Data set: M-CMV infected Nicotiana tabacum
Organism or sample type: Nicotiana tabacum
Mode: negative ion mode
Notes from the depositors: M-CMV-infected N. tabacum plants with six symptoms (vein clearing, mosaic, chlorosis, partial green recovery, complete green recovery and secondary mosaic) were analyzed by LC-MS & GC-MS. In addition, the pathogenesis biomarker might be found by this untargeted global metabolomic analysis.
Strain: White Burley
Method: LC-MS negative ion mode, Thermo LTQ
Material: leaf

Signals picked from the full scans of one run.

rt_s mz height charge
34 190.9 8.1e5 1
34 95.1 4.1e4 -
34 382.7 1.4e4 -
34 173.1 5.0e4 1
35 275.0 8.2e4 1
35 266.1 3.9e4 -
35 288.9 3.7e4 -
36 133.0 6.2e6 1
36 194.8 4.7e5 1
36 266.7 2.4e5 1
36 231.0 1.9e5 -
36 115.1 1.1e5 -
36 292.7 3.5e4 -
36 274.0 2.0e4 -
36 392.9 1.4e4 -
36 364.7 8.8e3 -
36 454.8 8.1e3 -
36 117.1 8.4e4 1
36 103.0 6.1e4 -
36 145.0 3.8e4 -
36 259.1 2.2e4 -
36 364.3 1.6e4 -
36 357.1 1.6e4 -
36 207.0 1.1e4 -
36 305.0 8.9e3 -
37 111.1 7.0e3 -
37 145.9 3.0e5 1
37 333.2 2.5e4 -
37 307.0 1.4e4 -
37 277.0 1.2e4 -
37 203.1 1.1e4 -
37 191.0 7.4e5 1
37 135.0 6.5e5 1
37 97.0 5.7e5 1
37 209.0 2.6e5 -
37 98.9 1.8e5 1
37 105.0 6.0e4 -
37 196.9 5.8e4 -
37 252.9 5.8e4 -
37 270.9 3.3e4 1
37 81.0 3.2e4 -
37 173.0 3.1e4 -
37 171.0 2.6e4 -
37 268.9 2.5e4 -
37 226.9 2.1e4 -
37 327.0 1.8e4 -
37 233.0 1.4e4 -
37 380.0 1.3e4 -
37 174.9 1.2e4 -
37 168.0 1.1e4 -
37 229.0 1.1e4 -
37 182.0 9.9e3 -
37 346.0 9.7e3 -
37 184.1 9.4e3 -
37 346.9 7.7e3 -
37 537.8 7.1e3 -
38 254.0 2.3e4 -
38 234.9 2.3e4 -
38 309.0 1.6e4 -
38 198.0 1.6e4 -
38 211.0 1.3e4 -
38 201.0 1.3e4 -
38 290.9 1.2e4 -
38 108.9 1.0e4 -
38 247.0 9.8e3 -
38 328.8 9.7e3 -
38 334.9 8.6e3 -
38 220.0 7.3e3 -
38 234.1 7.0e3 -
38 310.9 6.2e3 -
38 138.0 1.8e4 -
38 236.9 1.5e4 -
38 309.9 1.4e4 -
38 292.1 9.4e3 -
38 336.9 8.7e3 -
38 298.8 8.4e3 -
38 237.9 8.4e3 -
38 238.9 8.4e3 -
38 338.9 7.8e3 -
38 120.0 7.7e3 -
38 474.6 6.8e3 -
38 736.9 6.6e3 1
38 221.0 6.4e3 -
38 334.2 6.4e3 -
38 612.8 6.4e3 -
39 437.8 1.0e4 -
39 436.7 9.4e3 -
39 337.9 8.8e3 -
39 335.8 7.2e3 -
39 162.9 4.2e5 1
39 161.9 2.2e5 -
39 263.9 8.1e4 1
39 261.9 6.2e4 -
39 364.8 4.5e4 1
39 362.7 4.2e4 -
39 363.7 4.0e4 -
39 465.8 3.9e4 1
39 464.7 2.9e4 -
39 361.7 2.5e4 -
39 210.0 2.1e4 -
39 566.7 2.0e4 1
39 565.8 1.8e4 -
39 463.7 1.6e4 -
39 502.8 1.6e4 1
39 501.6 1.5e4 -
39 603.7 1.4e4 1
39 768.6 1.3e4 1
39 467.8 1.3e4 -
39 704.7 1.2e4 1
39 400.7 1.2e4 -
39 869.6 1.1e4 1
39 399.8 1.0e4 -
39 504.9 9.6e3 -
39 602.5 9.4e3 -
39 770.6 9.0e3 1
39 605.7 8.8e3 1
39 805.8 8.8e3 1
39 300.9 8.7e3 -
39 500.6 8.5e3 -
39 568.7 8.3e3 1
39 401.8 8.2e3 -
39 564.9 8.0e3 -
39 669.6 7.1e3 -
39 640.8 6.8e3 1
39 702.4 6.7e3 -
39 801.7 6.7e3 -
39 708.8 6.4e3 -
39 123.9 6.6e5 -
39 125.0 1.5e5 1
39 262.9 8.1e4 -
39 260.8 3.6e4 -
39 131.0 2.5e4 -
39 108.0 2.5e4 -
39 360.7 1.7e4 -
39 667.6 1.4e4 -
39 246.1 1.2e4 -
39 398.8 8.5e3 -
39 803.7 6.4e3 -
40 386.9 1.2e4 -
40 388.0 1.1e4 -
40 323.9 1.0e4 -
40 488.0 9.4e3 -
40 245.1 9.1e3 -
40 486.9 7.6e3 -
40 548.9 7.0e3 -
40 788.5 7.0e3 -
40 385.9 6.6e3 -
40 249.1 1.6e5 1
40 145.1 6.3e4 -
40 248.1 2.5e4 -
40 286.9 2.5e4 1
40 268.0 2.1e4 -
40 370.0 1.4e4 -
40 510.9 1.3e4 -
40 449.0 1.0e4 -
40 610.9 7.9e3 -
40 322.0 6.7e3 -
40 735.8 6.6e3 -
40 448.0 6.5e3 -
40 629.1 6.2e3 -
41 186.1 8.5e5 1
41 185.3 2.6e5 -
41 373.1 1.5e5 1
41 411.1 9.6e4 1
41 372.2 6.7e4 -
41 286.0 4.7e4 -
41 232.1 4.0e4 -
41 184.3 3.9e4 -
41 222.1 3.3e4 -
41 410.1 2.8e4 -
41 105.1 2.4e4 -
41 224.1 2.2e4 -
41 118.1 2.1e4 -
41 285.1 1.5e4 -
41 102.1 1.5e4 -
41 433.1 1.4e4 1
41 371.1 1.3e4 -
41 166.2 1.3e4 -
41 192.0 1.3e4 -
41 636.1 1.2e4 1
41 104.1 1.2e4 -
41 598.1 1.1e4 -
41 223.0 1.1e4 -
41 409.1 1.1e4 -
41 448.8 1.1e4 -
41 305.2 9.5e3 -
41 381.2 9.3e3 -
41 115.1 8.9e3 -
41 270.1 8.3e3 -
41 509.9 8.1e3 -
41 284.2 8.1e3 -
41 230.1 8.1e3 -
41 635.1 7.8e3 -
41 349.1 7.1e3 -
41 435.0 6.6e3 -
41 369.0 6.5e3 -
41 597.2 6.5e3 -
41 133.0 9.8e4 -
41 366.1 5.5e4 1
41 167.2 3.0e4 -
41 404.1 2.8e4 1
41 99.0 2.6e4 -
41 331.9 2.5e4 1
41 168.2 1.8e4 -
41 226.0 1.6e4 -
41 395.1 1.6e4 -
41 341.2 1.4e4 -
41 129.0 1.2e4 -
41 122.2 1.2e4 -
41 117.1 1.1e4 -
41 173.1 1.0e4 -
41 215.1 9.7e3 -
41 218.9 9.0e3 -
41 359.1 8.8e3 -
41 396.0 8.5e3 -
41 403.2 8.4e3 -
41 88.1 8.3e3 -
41 148.1 7.5e3 -
41 620.1 6.9e3 -
41 378.0 6.8e3 -
41 397.1 6.7e3 1
41 82.9 6.2e3 -
41 179.1 3.0e5 1
41 225.1 1.1e4 -
41 151.1 8.4e3 -
41 498.1 6.4e3 -
42 242.1 3.5e4 1
42 143.1 7.0e3 -
42 89.0 3.1e4 -
42 87.0 3.0e4 -
42 207.9 2.1e4 -
42 164.0 1.7e4 -
42 278.9 1.5e4 -
43 364.1 2.3e4 -
43 175.0 1.6e4 1
43 121.0 1.1e4 -
43 368.1 8.5e3 -
43 128.1 6.3e3 -
43 149.1 2.1e4 -
43 103.0 1.5e4 -
43 101.0 1.0e4 -
43 200.9 7.3e3 -
44 160.9 1.8e5 -
44 134.9 9.0e4 -
44 91.0 6.5e4 -
44 260.8 3.2e4 -
44 119.0 2.3e4 -
44 355.1 1.4e4 1
44 137.0 1.0e4 -
44 360.7 9.3e3 1
44 153.0 8.1e3 -
44 90.1 7.7e3 -
44 299.0 6.6e3 -
44 157.1 1.2e4 -
45 114.1 1.1e4 -
45 260.2 9.9e3 -
45 258.9 8.2e3 -
45 415.2 1.5e5 1
45 453.2 3.3e4 1
45 437.2 2.0e4 1
45 493.0 7.7e3 -
45 552.8 7.3e3 -
45 461.0 6.4e3 1
46 253.1 8.8e4 1
46 275.1 9.9e3 -
46 291.0 9.1e3 -
46 334.9 6.3e3 -
47 158.1 8.2e3 -
47 284.2 6.7e3 -
48 188.1 9.2e3 -
49 222.7 1.2e4 -
49 341.2 3.3e4 1
52 116.1 1.9e4 -
53 174.1 7.3e3 -
64 151.0 4.2e5 1
64 208.9 2.7e4 1
64 343.0 1.6e4 1
65 148.1 6.6e3 -
70 330.1 1.5e4 1
71 246.9 6.9e4 1
71 203.1 9.3e3 -
71 218.0 9.7e4 1
71 309.1 1.8e4 1
71 180.1 1.0e4 -
72 167.9 4.5e4 1
74 179.0 1.0e4 -
74 150.0 9.8e3 -
75 242.0 1.0e4 -
76 244.0 1.1e4 1
77 297.1 7.6e3 1
78 208.0 8.7e3 -
80 130.0 1.6e4 -
80 500.2 1.1e4 1
80 328.9 7.8e3 1
82 243.0 4.0e5 1
82 283.1 1.2e4 1
82 111.0 1.0e4 -
82 288.9 8.4e3 1
82 304.7 8.3e3 -
83 306.0 3.0e4 1
83 279.0 1.4e4 1
83 377.0 1.4e4 1
83 133.0 7.7e5 1
83 191.0 1.3e4 1
84 130.1 3.1e4 -
85 341.1 7.0e3 1
86 218.0 7.9e4 1
86 237.0 1.5e4 1
87 243.0 5.1e4 1
87 346.1 2.5e4 1
88 166.0 1.0e4 -
93 501.2 7.0e3 1
95 385.1 5.0e4 1
95 138.0 8.1e3 -
95 282.1 2.6e4 -
96 134.0 3.0e5 1
96 196.9 3.3e4 1
97 293.1 8.1e3 1
98 261.0 8.4e3 1
98 282.1 6.3e3 -
98 232.1 6.3e3 -
100 446.2 1.0e4 1
100 293.1 1.1e4 1
101 352.7 6.7e3 -
102 430.2 1.7e4 1
103 135.9 8.7e3 -
103 251.1 6.7e3 -
103 330.1 1.3e4 1
105 230.8 1.0e4 -
105 187.0 8.0e3 -
108 251.0 1.6e4 1
109 307.2 1.2e4 1
110 504.2 8.1e3 -
113 354.9 1.8e4 1
115 172.1 2.2e5 1
115 171.1 1.2e5 -
115 170.1 6.9e4 -
115 169.1 2.5e4 -
117 164.0 1.2e5 -
117 337.2 1.1e4 1
126 132.1 6.6e3 -
130 208.1 1.4e6 1
130 625.6 7.0e4 -
130 416.4 5.2e4 -
130 648.4 1.5e4 1
130 439.4 1.3e4 1
130 664.3 6.5e3 1
130 417.0 2.1e5 1
130 207.1 1.4e5 -
130 415.5 1.4e4 -
131 206.3 9.2e3 -
132 203.1 1.7e4 1
136 307.2 8.4e3 1
137 368.0 6.5e4 1
142 526.1 1.7e4 1
144 368.0 7.8e4 1
144 350.1 1.6e4 1
145 299.1 1.1e4 1
147 337.1 1.5e4 1
148 421.1 8.6e3 1
150 88.1 6.7e3 -
151 351.2 1.8e4 1
153 344.2 9.8e3 1
154 367.9 6.9e3 1
155 126.1 3.5e4 1
155 467.3 8.2e3 1
155 125.0 6.6e3 -
161 319.1 2.4e4 1
165 319.1 1.2e4 1
168 472.3 2.8e4 1
170 203.0 7.4e3 1
171 171.1 1.6e4 -
175 686.3 4.1e4 1
176 281.9 1.0e4 -
176 198.0 1.7e6 1
176 396.9 1.4e5 1
176 398.9 7.9e4 1
176 620.2 1.1e4 1
176 419.2 1.1e4 1
176 259.6 1.1e4 -
176 618.2 8.4e3 1
177 396.3 1.8e4 -
177 421.2 6.9e3 1
177 269.1 2.1e4 1
177 467.9 1.7e4 1
178 702.2 1.8e4 1
178 401.2 6.8e3 -
180 681.1 1.8e4 1
180 855.3 8.4e3 1
181 331.0 6.9e3 1
182 255.2 2.4e4 1
182 227.1 1.6e4 1
182 477.3 7.3e3 1
183 188.9 3.4e4 1
183 190.9 2.0e4 1
185 385.2 9.6e3 1
186 686.3 1.9e4 1
186 702.4 1.1e4 1
188 387.2 1.1e4 1
188 430.9 9.5e3 1
